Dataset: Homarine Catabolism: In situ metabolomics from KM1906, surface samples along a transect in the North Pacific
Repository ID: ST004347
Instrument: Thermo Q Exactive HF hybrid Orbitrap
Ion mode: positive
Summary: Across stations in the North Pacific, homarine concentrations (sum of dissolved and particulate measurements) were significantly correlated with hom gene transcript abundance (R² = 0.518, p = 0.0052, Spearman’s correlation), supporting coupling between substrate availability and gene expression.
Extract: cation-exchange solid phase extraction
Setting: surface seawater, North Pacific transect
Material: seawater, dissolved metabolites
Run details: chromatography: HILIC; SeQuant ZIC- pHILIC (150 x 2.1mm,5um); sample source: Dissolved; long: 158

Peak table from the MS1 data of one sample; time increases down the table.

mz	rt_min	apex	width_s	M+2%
154.123	5.10	1.6e4	5	-
160.023	5.12	2.0e4	13	-
319.055	5.13	4.9e4	34	-
273.254	5.13	2.2e4	31	-
456.884	5.13	1.7e4	21	-
114.105	5.15	2.2e4	84	-
338.056	5.16	2.4e4	27	-
268.154	5.16	1.9e4	16	-
172.170	5.16	1.8e4	6	-
194.056	5.16	1.7e4	9	-
178.061	5.16	1.5e4	7	-
123.117	5.18	2.1e4	45	-
117.103	5.18	2.0e4	42	-
208.170	5.18	2.0e4	9	-
192.945	5.19	4.7e4	30	-
142.004	5.19	2.3e4	20	-
179.064	5.19	2.2e4	15	-
304.248	5.19	1.8e4	15	-
193.134	5.21	2.5e4	216	-
427.108	5.21	2.3e4	24	-
129.102	5.21	1.9e4	20	-
128.071	5.22	1.0e5	46	-
114.067	5.22	4.1e4	34	-
173.071	5.22	2.7e4	35	-
218.056	5.22	2.3e4	15	-
362.900	5.22	2.0e4	22	-
109.076	5.22	1.9e4	15	-
117.066	5.24	2.6e4	52	-
67.030	5.24	1.8e4	7	-
227.201	5.24	1.6e4	18	-
95.019	5.25	2.0e4	54	-
170.154	5.25	1.6e4	10	-
135.097	5.27	1.2e5	9	-
371.327	5.27	1.8e4	12	-
115.076	5.27	1.6e4	10	-
251.223	5.27	1.6e4	7	-
98.090	5.28	4.3e4	12	-
126.075	5.28	1.9e4	30	-
125.043	5.28	1.7e4	12	-
71.050	5.30	2.1e4	10	-
314.147	5.30	1.8e4	9	-
88.096	5.30	1.7e4	14	-
98.097	5.31	1.3e5	233	-
399.109	5.31	3.7e4	51	-
217.069	5.31	2.2e4	23	-
242.056	5.31	2.1e4	6	-
213.094	5.31	1.8e4	17	-
151.050	5.31	1.6e4	12	-
88.022	5.31	1.6e4	10	-
189.149	5.31	1.5e4	5	-
132.066	5.33	6.6e4	21	-
136.994	5.33	4.2e4	28	-
250.086	5.33	3.9e4	7	-
105.045	5.33	3.3e4	14	-
180.102	5.33	3.0e4	16	-
680.481	5.33	2.9e4	15	-
227.290	5.33	2.7e4	13	-
60.058	5.33	2.4e4	53	-
180.041	5.33	2.3e4	22	-
147.081	5.33	1.8e4	10	-
153.066	5.35	4.9e4	29	-
244.264	5.35	3.5e4	111	-
84.058	5.35	3.1e4	12	-
181.122	5.35	2.9e4	28	-
195.123	5.35	2.9e4	15	-
318.028	5.35	2.9e4	29	-
388.212	5.35	2.6e4	108	-
218.045	5.35	2.5e4	13	-
144.066	5.35	2.5e4	21	-
289.249	5.35	2.0e4	45	-
118.089	5.35	1.9e4	11	-
170.118	5.35	1.9e4	11	-
188.054	5.35	1.8e4	9	-
134.090	5.36	6.9e4	14	-
77.039	5.36	2.7e4	13	-
475.298	5.36	2.4e4	34	-
126.066	5.36	2.3e4	71	-
105.066	5.36	2.0e4	11	-
181.108	5.36	1.9e4	16	-
297.041	5.36	1.6e4	12	-
172.134	5.38	2.2e4	9	-
225.135	5.38	2.1e4	30	-
123.938	5.38	2.0e4	10	-
97.992	5.38	1.9e4	20	-
228.232	5.39	4.0e4	97	-
167.107	5.39	3.0e4	23	-
191.111	5.39	2.8e4	82	-
156.029	5.39	2.3e4	16	-
251.985	5.39	2.0e4	82	-
134.090	5.41	7.6e4	19	-
251.991	5.41	5.3e4	201	-
180.096	5.41	5.1e4	26	-
384.359	5.41	4.4e4	116	-
355.368	5.41	3.5e4	38	-
181.108	5.41	2.8e4	15	-
356.280	5.41	2.8e4	18	-
198.128	5.41	2.7e4	30	-
97.065	5.41	2.7e4	43	-
137.107	5.41	1.9e4	8	-
141.509	5.42	3.2e4	8	-
243.055	5.42	2.6e4	53	-
119.061	5.44	8.5e4	22	-
105.034	5.44	2.7e4	6	-
709.516	5.44	2.6e4	11	-
151.091	5.45	4.1e4	41	-
77.039	5.45	2.6e4	15	-
469.939	5.45	2.0e4	8	-
226.160	5.47	6.1e4	28	-
182.109	5.47	4.2e4	33	-
165.030	5.47	3.9e4	15	-
186.953	5.47	3.0e4	10	-
360.181	5.47	2.8e4	34	-
493.328	5.47	2.5e4	6	-
133.084	5.50	4.3e4	34	-
136.102	5.50	3.5e4	10	-
173.071	5.50	2.7e4	5	-
132.122	5.50	2.4e4	7	-
339.088	5.50	2.2e4	76	-
475.298	5.53	2.8e4	8	-
198.185	5.53	2.7e4	47	-
186.185	5.53	2.6e4	8	-
225.066	5.53	2.6e4	10	-
80.050	5.54	1.1e5	23	-
81.045	5.54	1.1e5	490	-
111.067	5.54	3.8e4	9	-
142.521	5.54	1.8e4	7	-
223.977	5.56	6.4e4	302	-
69.045	5.56	3.1e4	23	-
256.166	5.56	3.1e4	54	-
68.050	5.56	2.2e4	14	-
243.207	5.56	2.0e4	11	-
120.056	5.57	3.6e4	8	-
182.081	5.57	3.3e4	48	-
206.140	5.57	3.0e4	119	-
179.064	5.57	2.8e4	9	-
84.057	5.57	2.7e4	9	-
141.510	5.59	5.4e4	15	-
189.074	5.59	3.1e4	33	-
97.051	5.59	3.0e4	20	-
195.088	5.59	2.9e4	6	-
125.082	5.59	2.9e4	9	-
357.099	5.59	2.8e4	26	-
232.061	5.59	2.7e4	8	-
219.047	5.59	2.4e4	9	-
113.079	5.59	1.9e4	13	-
313.996	5.60	5.2e4	72	-
140.640	5.60	4.6e4	34	-
536.166	5.60	3.7e4	29	-
156.102	5.60	1.9e4	8	-
198.055	5.62	5.2e4	32	-
227.289	5.62	3.5e4	16	-
148.112	5.62	2.7e4	15	-
127.087	5.62	2.7e4	7	-
478.865	5.62	2.5e4	45	-
199.169	5.63	3.2e4	41	-
262.144	5.63	2.7e4	60	-
151.097	5.63	2.1e4	12	-
358.201	5.65	5.9e4	156	-
227.292	5.65	4.3e4	30	-
78.035	5.65	3.6e4	32	-
144.084	5.66	9.7e4	30	-
96.056	5.66	4.4e4	20	-
195.122	5.66	3.2e4	15	-
136.103	5.66	3.1e4	10	-
91.051	5.66	3.0e4	138	-
108.081	5.66	2.9e4	24	-
123.941	5.66	2.4e4	20	-
492.324	5.68	6.8e4	269	-
354.099	5.68	4.2e4	19	-
141.510	5.68	3.8e4	15	-
156.150	5.68	3.8e4	91	-
66.035	5.68	3.1e4	71	-
248.164	5.68	2.9e4	37	-
84.081	5.68	2.7e4	9	-
101.108	5.69	3.7e4	32	-
166.086	5.69	3.3e4	20	-
318.028	5.69	3.3e4	13	-
73.040	5.69	2.3e4	10	-
188.128	5.69	2.3e4	63	-
84.058	5.71	3.7e4	14	-
114.105	5.71	2.9e4	10	-
203.045	5.71	2.5e4	22	-
217.069	5.71	2.2e4	12	-
200.133	5.72	7.3e4	27	-
208.128	5.72	5.0e4	149	-
189.114	5.72	4.8e4	220	-
67.042	5.72	3.3e4	26	-
357.099	5.72	3.0e4	20	-
120.067	5.72	2.2e4	12	-
191.164	5.74	4.0e4	28	-
194.045	5.74	2.6e4	19	-
250.051	5.74	2.6e4	5	-
101.060	5.74	1.8e4	7	-
127.050	5.75	9.6e4	43	-
60.058	5.75	2.4e4	53	-
680.481	5.75	2.3e4	5	-
113.072	5.75	1.7e4	5	-
205.061	5.77	3.9e4	41	-
289.249	5.77	3.3e4	34	-
156.991	5.77	2.6e4	14	-
114.067	5.77	2.5e4	25	-
128.107	5.77	2.2e4	8	-
141.162	5.78	4.6e4	15	-
232.061	5.78	3.7e4	27	-
84.057	5.78	3.4e4	10	-
73.066	5.78	2.2e4	51	-
140.985	5.78	1.9e4	5	-
257.056	5.78	1.8e4	20	-
224.071	5.80	6.5e4	53	-
200.071	5.80	6.0e4	41	-
164.136	5.80	3.0e4	85	-
129.103	5.80	2.4e4	30	-
190.061	5.80	2.2e4	14	-
126.055	5.81	6.7e4	12	-
144.138	5.81	4.4e4	80	-
240.066	5.81	4.2e4	15	-
113.079	5.81	2.5e4	12	-
155.118	5.81	2.3e4	17	-
120.081	5.81	2.3e4	28	-
156.102	5.81	2.1e4	33	-
415.212	5.81	2.1e4	6	-
188.071	5.83	1.1e5	68	-
133.105	5.83	3.1e4	35	-
71.069	5.83	2.9e4	26	-
388.212	5.83	2.9e4	18	-
493.327	5.83	2.5e4	12	-
127.125	5.83	2.5e4	26	-
117.103	5.83	2.4e4	28	-
89.060	5.83	2.0e4	8	-
469.939	5.83	1.6e4	7	-
207.018	5.84	5.1e4	277	-
233.056	5.84	2.7e4	10	-
274.274	5.86	8.3e4	420	-
313.144	5.86	7.9e4	461	-
420.332	5.86	3.7e4	189	-
185.165	5.86	3.1e4	179	-
339.088	5.86	3.0e4	12	-
680.481	5.86	2.7e4	26	-
75.094	5.86	2.7e4	6	-
110.060	5.86	2.5e4	5	-
199.054	5.86	2.4e4	27	-
382.130	5.86	2.2e4	16	-
262.238	5.86	2.0e4	31	-
155.107	5.86	1.8e4	18	-
475.298	5.88	2.0e4	9	-
255.076	5.88	2.0e4	36	-
212.165	5.88	2.0e4	12	-
316.285	5.88	1.9e4	28	-
122.060	5.88	1.7e4	37	-
169.122	5.88	1.7e4	6	-
146.081	5.89	1.7e4	61	-
195.027	5.91	6.8e4	26	-
167.045	5.91	5.5e4	35	-
180.102	5.91	1.9e4	58	-
118.123	5.92	8.3e4	26	-
102.067	5.92	5.1e4	20	-
708.512	5.92	3.3e4	39	-
121.072	5.92	2.6e4	11	-
194.997	5.92	2.6e4	11	-
163.058	5.92	2.4e4	5	-
139.112	5.92	1.9e4	53	-
218.212	5.92	1.9e4	24	-
425.267	5.92	1.8e4	12	-
344.300	5.92	1.7e4	6	-
170.027	5.94	4.4e4	108	-
278.203	5.94	1.9e4	29	-
113.060	5.94	1.8e4	8	-
207.040	5.94	1.7e4	10	-
214.984	5.94	1.6e4	6	-
73.040	5.94	1.6e4	7	-
398.374	5.95	2.8e4	20	-
199.049	5.95	2.3e4	62	-
258.279	5.95	1.6e4	8	-
164.046	5.97	6.7e4	44	-
151.097	5.97	2.6e4	43	-
148.112	5.97	2.5e4	78	-
149.117	5.97	1.9e4	17	-
126.055	5.98	1.0e5	8	-
447.347	5.98	2.0e4	7	-
493.328	5.98	1.9e4	35	-
137.108	5.98	1.7e4	18	-
108.045	6.00	4.9e4	35	-
230.056	6.00	2.3e4	39	-
318.300	6.00	1.8e4	23	-
355.935	6.00	1.5e4	7	-
128.131	6.01	1.2e5	23	-
153.091	6.01	1.8e4	11	-
268.155	6.01	1.7e4	9	-
366.373	6.01	1.5e4	6	-
267.077	6.03	2.0e4	56	-
132.121	6.03	1.7e4	68	-
84.081	6.05	1.6e4	56	-
128.071	6.06	1.7e4	13	-
269.958	6.06	1.6e4	6	-
343.296	6.08	5.3e4	145	-
318.028	6.09	3.2e4	19	-
73.085	6.09	2.9e4	51	-
69.045	6.09	2.7e4	71	-
244.264	6.09	2.6e4	79	-
256.072	6.09	1.6e4	10	-
244.191	6.11	4.9e4	120	-
140.959	6.11	3.2e4	38	-
73.040	6.11	1.6e4	6	-
168.123	6.11	1.6e4	9	-
84.058	6.12	2.7e4	37	-
302.306	6.12	1.6e4	53	-
306.181	6.14	1.6e4	4	-
287.952	6.15	3.1e4	33	-
75.094	6.15	2.1e4	29	-
169.122	6.15	2.0e4	60	-
113.071	6.17	1.8e4	40	-
208.181	6.17	1.6e4	17	-
212.165	6.17	1.5e4	5	-
236.952	6.18	2.8e4	22	-
190.069	6.20	3.2e4	47	-
63.064	6.20	1.7e4	44	-
127.087	6.22	2.7e4	84	-
304.248	6.22	2.0e4	41	-
182.118	6.22	1.7e4	20	-
85.051	6.22	1.7e4	24	-
259.170	6.23	1.7e4	9	-
137.054	6.23	1.6e4	21	-
334.311	6.23	1.6e4	32	-
313.176	6.25	2.8e4	34	-
324.217	6.25	2.2e4	78	-
382.130	6.25	1.6e4	7	-
216.160	6.26	1.6e4	25	-
162.066	6.28	2.0e4	26	-
382.877	6.28	1.8e4	42	-
394.353	6.28	1.7e4	14	-
401.887	6.28	1.7e4	44	-
114.111	6.30	1.3e5	67	-
478.866	6.30	2.7e4	58	-
399.891	6.31	1.7e4	39	-
160.023	6.36	1.9e4	38	-
246.243	6.36	1.7e4	29	-
230.065	6.36	1.6e4	12	-
225.033	6.37	8.3e4	30	-
264.160	6.37	2.1e4	48	-
306.181	6.37	1.8e4	14	-
229.061	6.37	1.7e4	14	-
128.071	6.37	1.6e4	10	-
231.040	6.39	1.9e4	45	-
174.113	6.41	2.1e4	40	-
206.045	6.41	2.0e4	41	-
170.118	6.41	1.8e4	19	-
115.076	6.41	1.8e4	18	-
110.060	6.44	2.2e4	61	-
269.959	6.46	2.1e4	34	-
155.045	6.46	2.1e4	30	-
97.065	6.46	1.8e4	33	-
180.982	6.46	1.7e4	20	-
188.092	6.47	2.7e4	28	-
136.039	6.47	2.3e4	52	-
256.072	6.47	1.7e4	17	-
137.107	6.49	1.7e4	17	-
98.061	6.50	2.0e4	70	-
273.254	6.50	1.8e4	41	-
157.170	6.50	1.7e4	25	-
315.301	6.54	4.0e4	48	-
240.232	6.54	2.0e4	16	-
141.066	6.55	1.1e5	37	-
240.919	6.55	1.7e4	15	-
268.155	6.57	1.6e4	22	-
85.051	6.58	1.6e4	23	-
112.062	6.60	6.9e4	20	-
97.065	6.60	2.2e4	25	-
178.123	6.60	2.1e4	55	-
120.056	6.60	2.1e4	68	-
218.064	6.60	1.7e4	31	-
278.212	6.60	1.7e4	30	-
123.117	6.60	1.7e4	45	-
267.961	6.61	2.1e4	47	-
202.144	6.61	2.0e4	23	-
246.243	6.61	1.7e4	6	-
168.946	6.61	1.6e4	20	-
206.056	6.63	2.3e4	64	-
142.086	6.63	1.9e4	54	-
229.061	6.63	1.7e4	15	-
99.056	6.64	9.3e4	39	-
181.061	6.64	3.4e4	33	-
165.139	6.64	2.1e4	73	-
382.130	6.64	1.8e4	8	-
230.065	6.64	1.5e4	6	-
137.046	6.66	7.7e4	32	-
218.045	6.66	1.6e4	15	-
98.091	6.67	2.4e4	16	-
167.107	6.67	2.1e4	58	-
288.011	6.69	1.9e4	21	-
174.113	6.71	2.0e4	13	-
475.298	6.71	1.7e4	58	-
141.038	6.72	2.0e4	29	-
191.111	6.74	4.7e4	49	-
126.055	6.74	3.7e4	4	-
268.155	6.74	1.7e4	8	-
265.061	6.74	1.6e4	46	-
216.160	6.74	1.6e4	28	-
104.037	6.74	1.6e4	11	-
144.102	6.76	3.1e4	27	-
140.959	6.76	2.0e4	6	-
